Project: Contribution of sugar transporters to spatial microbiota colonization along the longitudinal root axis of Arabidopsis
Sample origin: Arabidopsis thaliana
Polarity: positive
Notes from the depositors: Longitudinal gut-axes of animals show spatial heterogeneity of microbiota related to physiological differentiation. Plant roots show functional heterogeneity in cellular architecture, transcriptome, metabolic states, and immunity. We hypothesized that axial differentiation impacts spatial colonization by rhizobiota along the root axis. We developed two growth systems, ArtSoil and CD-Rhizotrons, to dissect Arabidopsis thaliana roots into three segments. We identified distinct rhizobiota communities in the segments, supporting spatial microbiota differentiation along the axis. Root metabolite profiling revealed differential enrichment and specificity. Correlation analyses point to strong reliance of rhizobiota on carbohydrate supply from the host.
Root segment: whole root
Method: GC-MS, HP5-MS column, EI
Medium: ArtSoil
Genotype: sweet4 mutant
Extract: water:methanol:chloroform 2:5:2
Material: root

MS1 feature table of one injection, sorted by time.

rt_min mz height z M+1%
17.62 165.1 2.8e3 - -
17.62 205.1 4.5e3 - -
17.62 85.0 3.8e3 - -
17.62 156.0 2.3e3 - -
17.63 290.1 1.3e4 1 26
17.63 342.1 2.9e3 - -
17.63 253.0 2.5e3 - -
17.69 221.1 4.2e3 1 24
17.73 245.0 2.4e3 - -
17.77 203.1 2.9e3 - -
17.79 355.2 2.5e3 1 37
17.80 204.1 8.3e3 - -
17.82 89.0 2.2e3 - -
17.83 217.1 1.8e4 - -
17.83 218.1 5.5e3 - -
17.83 129.0 5.5e3 - -
17.83 357.1 4.5e3 1 34
17.83 459.2 2.8e3 1 41
17.83 299.1 1.8e4 1 28
17.83 157.0 2.7e3 - -
17.83 247.1 3.8e3 - -
17.83 314.0 2.9e3 - -
17.84 387.1 8.1e3 1 33
17.84 160.0 2.5e3 - -
17.91 341.0 2.7e3 - -
17.91 331.1 7.3e3 - -
17.91 218.1 7.2e3 - -
17.91 189.0 4.5e3 - -
17.91 407.1 4.1e3 1 31
17.91 193.0 3.6e3 1 18
17.91 305.1 3.2e3 1 30
17.91 158.0 3.1e3 - -
17.91 72.1 2.5e3 - -
17.91 285.0 2.5e3 - -
17.91 162.0 2.2e3 - -
17.92 160.0 1.8e4 - -
17.92 129.0 1.8e4 - -
17.92 357.1 1.8e4 1 33
17.92 131.0 1.6e4 1 17
17.92 133.0 1.2e4 1 18
17.92 157.0 1.1e4 - -
17.92 191.0 1.1e4 1 18
17.92 161.1 9.3e3 - -
17.92 204.1 9.3e3 - -
17.92 103.1 8.4e3 1 15
17.92 117.0 5.8e3 - -
17.92 101.0 5.7e3 - -
17.92 116.0 5.6e3 - -
17.92 130.0 5.6e3 - -
17.92 186.1 5.6e3 - -
17.92 211.0 5.2e3 - -
17.92 230.1 4.6e3 - -
17.92 89.0 4.5e3 - -
17.92 231.1 4.5e3 - -
17.92 205.0 4.2e3 - -
17.92 219.1 4.0e3 1 26
17.92 105.0 3.5e3 - -
17.92 243.0 2.8e3 - -
17.92 332.1 2.7e3 - -
17.92 274.1 2.7e3 - -
17.92 143.0 2.7e3 - -
17.92 228.0 2.7e3 - -
17.92 234.0 2.5e3 - -
17.92 232.1 2.3e3 - -
17.92 216.0 2.3e3 - -
17.92 100.0 2.2e3 - -
17.92 314.1 1.0e4 - -
17.92 471.2 8.5e3 1 39
17.92 283.0 4.8e3 1 32
17.92 203.1 4.6e3 - -
17.92 225.0 3.4e3 - -
17.92 286.1 2.9e3 - -
17.92 376.1 2.9e3 1 39
17.92 229.1 2.6e3 - -
17.92 244.0 2.5e3 - -
17.92 115.0 2.4e3 - -
17.92 119.0 2.4e3 - -
17.99 470.1 2.8e3 1 40
18.01 285.2 4.6e3 1 20
18.02 267.1 2.6e3 - -
18.02 417.1 3.7e3 1 37
18.02 205.1 3.3e3 - -
18.02 245.1 3.1e3 - -
18.05 299.1 1.6e4 1 28
18.05 387.1 1.2e4 1 33
18.05 315.1 6.5e3 1 27
18.05 357.1 4.3e3 1 30
18.05 157.0 2.4e3 - -
18.05 247.1 5.4e3 1 26
18.06 314.0 2.2e3 - -
18.11 129.0 6.2e3 - -
18.18 204.1 1.0e4 - -
18.18 292.1 4.2e3 - -
18.18 219.1 3.7e3 - -
18.18 305.1 3.4e3 - -
18.18 375.1 3.0e3 1 29
18.21 239.1 7.2e3 1 28
18.23 145.0 2.9e3 - -
18.24 279.0 3.6e3 - -
18.24 341.0 1.9e4 1 33
